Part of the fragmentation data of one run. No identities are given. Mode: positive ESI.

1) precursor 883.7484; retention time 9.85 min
59.062 50
237.222 24
243.210 21
261.220 46
263.239 33
311.258 32
317.247 24
337.273 47
547.472 25
569.452 53
571.470 977
573.485 999
575.499 30
595.469 110
597.485 735
599.500 264
601.515 56
623.501 23
833.692 47
851.706 280
868.730 161
883.741 628

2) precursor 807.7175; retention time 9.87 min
59.062 63
183.174 27
211.206 26
237.220 21
239.235 22
263.237 36
265.251 27
493.423 789
495.438 887
519.438 827
521.454 620
547.469 859
549.483 287
575.501 999
577.513 48
603.533 200
775.679 24
792.698 71
807.714 435

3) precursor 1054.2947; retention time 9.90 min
207.032 12
221.084 72
225.042 16
239.095 36
281.051 97
295.103 49
299.062 85
341.017 42
355.069 268
359.028 33
369.122 35
373.081 11
415.036 53
429.088 205
489.054 14
503.106 204
577.125 75
799.180 13
1021.235 12
1037.267 100
1050.907 29
1054.289 999

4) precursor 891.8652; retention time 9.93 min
88.114 52
547.469 32
549.483 33
551.498 84
575.501 103
576.501 41
577.515 85
589.481 24
603.528 72
604.525 33
618.519 33
823.667 32
862.695 152
862.763 215
862.815 23
874.750 37
875.694 21
876.636 26
876.697 999
876.792 365
877.703 24

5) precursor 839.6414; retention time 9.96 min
453.395 14
467.407 38
481.424 148
495.439 107
509.455 107
523.466 28
537.488 91
551.496 15
565.519 30
754.692 244
774.543 5
839.649 999

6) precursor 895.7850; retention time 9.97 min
287.238 47
337.274 75
548.474 69
573.487 350
574.491 663
575.502 62
576.505 112
595.472 119
596.475 250
597.488 412
598.491 843
599.503 365
600.506 762
601.517 117
602.522 227
623.502 91
624.506 233
650.521 64
859.746 96
860.720 98
878.730 999
892.875 79

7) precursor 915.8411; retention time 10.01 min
88.114 360
89.117 38
545.454 41
547.469 192
549.485 59
571.467 33
573.484 81
599.500 155
600.503 27
601.516 98
602.520 183
603.532 469
604.537 999
615.496 29
616.500 56
827.706 22
898.754 261
912.868 22

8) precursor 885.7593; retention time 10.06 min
59.062 55
261.220 15
263.236 18
337.270 14
547.470 10
562.486 8
563.493 10
564.496 9
571.467 67
573.484 370
575.498 247
597.484 181
599.500 230
601.516 38
605.507 12
625.512 12
835.712 15
853.724 48
867.820 12
868.733 16
870.749 11
885.757 999

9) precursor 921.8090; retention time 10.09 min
337.273 88
339.289 85
573.485 131
574.487 151
575.502 862
576.505 999
599.501 396
600.505 508
601.517 365
602.519 453
621.485 178
622.489 255
623.501 313
624.505 428
625.518 134
626.521 174
647.501 180
648.506 265
650.521 88
903.731 77
904.744 726
918.823 84

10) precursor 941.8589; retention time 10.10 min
88.113 999
89.116 90
575.499 68
576.507 88
577.517 40
600.505 68
602.512 53
603.527 74
604.538 37
621.478 28
624.507 56
625.521 40
626.515 48
629.547 221
630.550 95
631.580 30
647.511 31
648.506 38
904.742 81
921.731 43
921.770 233
924.766 97

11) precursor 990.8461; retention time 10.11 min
88.113 171
601.513 23
937.734 31
941.666 18
941.827 105
954.691 22
954.753 122
954.841 748
973.662 27
990.838 999

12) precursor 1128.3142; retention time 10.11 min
207.032 10
221.084 61
225.042 14
239.095 34
281.051 67
295.103 49
299.062 60
341.017 36
355.069 233
359.028 31
369.121 36
415.036 33
429.087 274
489.053 13
503.106 133
577.124 46
651.142 25
873.194 9
1095.251 15
1111.285 115
1124.684 27
1128.306 999

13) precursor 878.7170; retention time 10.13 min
102.129 121
799.677 999
878.714 272

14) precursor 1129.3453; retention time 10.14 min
221.084 189
239.095 135
281.052 172
295.103 145
299.062 241
300.063 76
341.018 81
355.070 942
356.071 455
359.029 95
369.121 100
415.036 84
429.089 999
430.090 623
503.107 309
504.108 247
577.125 80
578.125 106
925.724 158
980.851 74
1112.284 478
1125.681 110

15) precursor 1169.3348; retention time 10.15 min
59.062 56
429.090 12
1116.280 13
1131.311 20
1133.308 618
1157.337 385
1169.335 999

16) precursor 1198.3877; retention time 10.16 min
88.113 289
1133.312 400
1157.341 178
1169.335 999
1198.388 943

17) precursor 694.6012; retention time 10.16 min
123.115 25
135.081 30
135.119 31
137.136 39
151.149 25
153.090 98
163.149 84
177.090 23
177.164 25
191.107 28
191.182 71
205.125 44
247.245 25
265.251 41
311.238 25
457.364 154
471.392 35
485.397 35
579.098 31
579.531 819
677.581 328
694.606 999

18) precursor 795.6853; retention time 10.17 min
493.423 80
494.429 87
495.440 639
496.444 710
521.455 771
522.459 999
523.471 226
524.475 292
549.486 336
550.490 521
551.502 88
552.505 120
577.517 354
578.521 591
605.549 37
606.552 68
778.696 37
793.185 21

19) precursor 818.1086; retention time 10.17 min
183.174 20
184.073 23
239.238 21
493.423 67
494.424 69
495.436 422
496.442 735
521.454 525
522.458 999
523.470 151
524.473 285
545.461 23
549.485 243
550.488 541
551.501 60
552.505 149
577.516 245
578.519 632
605.554 43
606.555 114
795.721 730
800.783 24

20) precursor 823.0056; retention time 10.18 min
263.236 30
520.443 29
521.454 276
522.459 415
523.466 796
524.474 627
525.477 619
547.469 366
548.474 722
549.478 999
550.489 240
551.493 266
575.500 281
576.505 531
577.509 802
578.519 104
579.523 106
603.530 71
604.536 94
605.540 173
805.712 78
820.108 45

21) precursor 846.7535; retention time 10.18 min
237.221 36
245.226 34
263.237 114
265.252 38
285.242 25
311.258 28
313.273 33
337.272 23
339.289 28
547.467 824
549.483 999
550.469 35
551.015 65
573.483 793
575.497 790
577.511 54
601.513 896
603.528 118
811.712 83
829.722 412
844.040 78
846.746 557

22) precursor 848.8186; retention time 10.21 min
263.236 35
547.469 194
548.473 594
549.479 859
550.488 999
551.491 984
552.502 39
553.509 33
573.486 198
574.489 681
575.493 896
576.504 637
577.507 709
579.523 34
601.516 124
602.520 510
603.523 682
605.537 33
813.718 58
825.687 39
831.729 350
846.032 67

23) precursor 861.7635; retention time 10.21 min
59.062 42
263.238 38
547.471 156
548.471 531
549.480 839
550.489 999
551.491 970
552.498 41
553.505 34
573.483 166
574.487 663
575.493 939
576.503 630
577.507 745
578.518 36
601.515 121
602.517 511
603.522 715
813.714 45
831.733 86
848.755 121
861.756 925

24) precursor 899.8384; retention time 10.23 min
575.502 30
576.504 112
577.508 193
578.512 138
579.526 64
580.526 31
599.501 290
600.505 590
601.517 517
602.520 999
603.529 27
604.536 31
624.505 23
625.505 60
626.509 52
864.746 41
882.757 509
890.798 111
896.897 37

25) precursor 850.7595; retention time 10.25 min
547.472 47
549.477 41
550.482 61
551.494 74
552.502 84
553.504 67
555.512 23
574.491 32
575.499 322
576.499 100
577.503 123
578.511 56
579.520 55
603.525 27
604.530 35
605.532 28
758.556 21
833.746 50
844.729 125
844.806 27
845.740 25
850.766 999

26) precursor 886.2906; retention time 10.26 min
239.236 23
263.235 42
313.274 27
337.271 25
573.484 262
575.499 999
577.515 150
581.831 40
599.499 629
601.513 207
837.729 26
855.734 91
867.832 23
868.834 23
886.292 64

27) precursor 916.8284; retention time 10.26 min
88.113 207
264.268 12
564.505 20
573.486 20
575.501 97
577.519 19
581.834 55
599.502 62
601.515 30
603.534 50
605.549 236
613.890 34
615.496 12
855.744 11
856.743 10
867.833 18
868.838 32
885.773 33
886.297 62
886.775 119
899.769 51
916.824 999

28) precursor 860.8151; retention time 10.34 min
263.237 44
339.289 23
537.486 21
561.486 836
563.501 999
565.517 37
573.487 121
575.502 582
577.518 69
587.502 604
589.517 183
601.517 786
603.532 73
825.730 35
843.742 204
858.008 40

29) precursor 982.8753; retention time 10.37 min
102.128 285
965.726 20
968.729 26
968.855 681
982.872 999

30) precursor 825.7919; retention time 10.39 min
239.236 27
265.253 23
521.454 51
523.470 460
524.473 363
525.477 544
526.479 399
549.486 541
550.489 433
551.494 999
552.497 771
553.508 154
554.511 135
577.516 360
578.521 201
579.524 442
580.527 412
605.549 29
607.553 24
608.559 31
808.732 29
823.123 28

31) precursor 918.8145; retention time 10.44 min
88.113 50
612.884 66
613.891 999
614.895 682
615.898 35
906.756 53

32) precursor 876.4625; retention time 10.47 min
263.237 34
264.241 27
265.252 25
575.503 426
576.505 950
577.510 866
578.520 843
579.524 580
601.519 382
602.521 999
603.524 744
604.538 88
605.540 73
841.754 36
858.761 53
859.765 239
873.982 46

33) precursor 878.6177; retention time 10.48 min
265.250 28
575.500 131
576.505 464
577.510 805
578.516 999
579.522 974
580.527 557
581.530 279
601.517 111
602.520 441
603.525 722
604.528 687
605.532 463
606.544 43
861.771 170

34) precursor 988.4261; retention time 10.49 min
88.113 150
89.116 6
906.756 30
923.305 242
923.738 19
923.812 10
985.262 9
988.429 999

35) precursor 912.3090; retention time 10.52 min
264.268 38
265.251 38
339.289 45
575.501 52
577.517 136
591.534 162
599.501 330
601.516 999
603.531 902
605.545 82
607.853 88
608.860 104
609.866 91
610.870 64
611.878 41
613.517 40
625.519 41
627.533 169
883.771 110
894.861 315
895.772 50
912.313 480

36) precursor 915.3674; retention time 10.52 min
59.063 24
264.268 26
591.532 95
601.514 24
603.532 20
607.855 48
608.859 65
609.865 142
610.872 928
611.879 999
612.885 578
613.519 22
613.890 204
614.618 38
614.896 24
894.859 118
896.866 20
897.873 38
912.313 135
912.798 185

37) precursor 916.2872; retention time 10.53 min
610.871 158
611.878 999
612.885 848
613.890 310
614.895 33

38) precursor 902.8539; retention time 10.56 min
340.293 26
369.352 64
552.506 32
553.509 28
577.516 96
578.522 201
579.525 191
599.503 63
600.507 236
601.515 474
602.523 760
603.527 999
604.538 586
605.542 680
606.553 101
607.557 112
627.533 37
628.538 153
629.543 214
867.770 71
885.782 516
899.906 48

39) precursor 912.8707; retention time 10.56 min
264.268 168
565.516 122
578.521 111
579.526 105
591.533 999
599.503 102
600.504 127
601.512 325
602.519 408
603.526 530
604.536 307
605.541 398
613.519 213
614.622 174
625.518 227
629.542 121
630.617 132
632.633 290
885.781 146
894.862 948
895.770 251
902.807 368

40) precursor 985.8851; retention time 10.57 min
88.114 21
102.128 112
912.804 38
970.759 86
970.871 999
985.894 470

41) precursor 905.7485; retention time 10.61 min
603.531 104
604.536 506
605.540 999
606.543 766
888.798 96
893.754 173
893.821 93
902.923 30

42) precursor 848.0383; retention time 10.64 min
523.471 137
551.503 999
579.535 84
824.767 379

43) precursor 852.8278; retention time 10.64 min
550.490 46
551.502 220
552.507 507
553.510 500
577.519 221
578.522 861
579.525 999
580.536 24
581.541 24
607.557 35
835.764 25
850.052 20

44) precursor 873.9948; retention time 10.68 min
263.240 29
573.491 44
574.495 65
574.592 59
575.502 572
576.508 298
577.516 999
578.517 30
579.532 100
599.497 84
600.505 196
600.545 22
601.519 478
602.522 67
603.533 498
673.589 63
786.598 48
841.761 45
856.746 110
856.841 49
857.744 64
859.772 955

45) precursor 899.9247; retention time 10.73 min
537.486 216
551.501 388
565.518 876
579.533 176
593.549 43
599.506 24
600.501 32
602.522 52
838.782 999
882.768 20

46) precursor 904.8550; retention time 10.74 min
575.501 68
577.512 32
578.521 20
579.526 31
601.517 203
602.522 299
603.529 801
604.537 686
605.542 999
606.552 260
607.557 335
629.548 25
630.553 32
631.560 92
887.795 116
901.921 27
902.814 31

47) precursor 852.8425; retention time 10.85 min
551.501 752
579.531 999
607.563 41

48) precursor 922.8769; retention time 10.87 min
88.113 133
561.522 47
563.538 80
565.555 13
575.496 27
577.515 33
578.521 23
579.533 13
580.537 22
587.538 80
589.552 21
601.515 31
603.531 17
605.550 18
606.550 31
623.504 10
625.514 10
843.779 27
857.756 44
860.787 165
862.803 13
922.870 999

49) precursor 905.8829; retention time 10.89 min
265.253 36
575.502 31
576.506 43
577.517 113
578.521 123
579.531 48
603.531 599
604.535 843
605.546 999
606.549 894
607.568 158
608.566 248
631.565 85
632.568 200
888.806 119
902.932 55

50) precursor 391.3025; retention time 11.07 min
71.087 28
149.023 999
167.034 123
279.158 59
369.351 42

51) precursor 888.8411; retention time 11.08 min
561.517 24
563.536 148
565.552 154
575.501 57
577.515 47
587.537 67
589.551 999
591.566 734
601.515 131
603.529 102
615.567 137
617.581 61
643.602 42
845.796 22
862.815 243
871.806 202
885.956 30

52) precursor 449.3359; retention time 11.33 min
59.062 999
102.126 52
165.085 28
187.150 45
362.237 146
367.261 84
395.258 400
395.286 131
412.262 111
412.288 312
413.274 186
449.335 403

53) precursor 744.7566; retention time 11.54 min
184.073 149
279.232 101
298.273 71
329.214 180
347.225 42
405.378 44
447.491 470
464.523 62
503.485 75
515.352 78
515.408 588
517.506 52
532.380 122
532.441 154
543.581 33
603.537 126
615.608 51
727.525 47
727.571 49
727.729 853
727.793 33
744.761 999

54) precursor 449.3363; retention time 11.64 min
59.062 366
121.027 26
149.023 999
167.034 48
191.069 31
209.082 21
279.158 36
391.283 177

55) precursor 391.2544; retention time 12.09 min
71.087 25
149.023 999
167.033 118
279.158 54

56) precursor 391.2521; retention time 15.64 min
71.087 25
149.024 999
167.034 112
279.159 54

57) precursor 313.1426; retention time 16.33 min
62.983 32
88.114 65
91.055 601
102.130 65
127.087 31
144.986 90
149.022 999
205.086 256
212.137 42
221.167 43
222.121 37
226.987 161
252.959 64
254.005 52
269.033 45
271.169 43
295.123 36
295.185 63
295.226 38
296.152 54
296.192 110
307.961 39

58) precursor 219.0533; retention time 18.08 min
54.987 32
56.967 94
71.952 66
98.975 999
116.985 392
134.996 290
153.007 69
158.995 83
159.032 74
177.006 206
177.042 358
195.016 387
195.054 289
203.140 30
219.056 24

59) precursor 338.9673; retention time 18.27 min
98.976 107
158.997 99
172.943 52
177.006 243
195.017 347
198.989 67
208.964 72
210.960 95
219.016 74
233.003 51
237.028 245
237.065 63
250.974 81
256.965 144
274.975 369
276.196 81
279.040 73
279.074 64
292.986 999
296.975 62
335.032 71
338.967 424

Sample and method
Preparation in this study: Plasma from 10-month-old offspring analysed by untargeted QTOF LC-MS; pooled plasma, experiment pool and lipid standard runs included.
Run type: pooled QC
Project: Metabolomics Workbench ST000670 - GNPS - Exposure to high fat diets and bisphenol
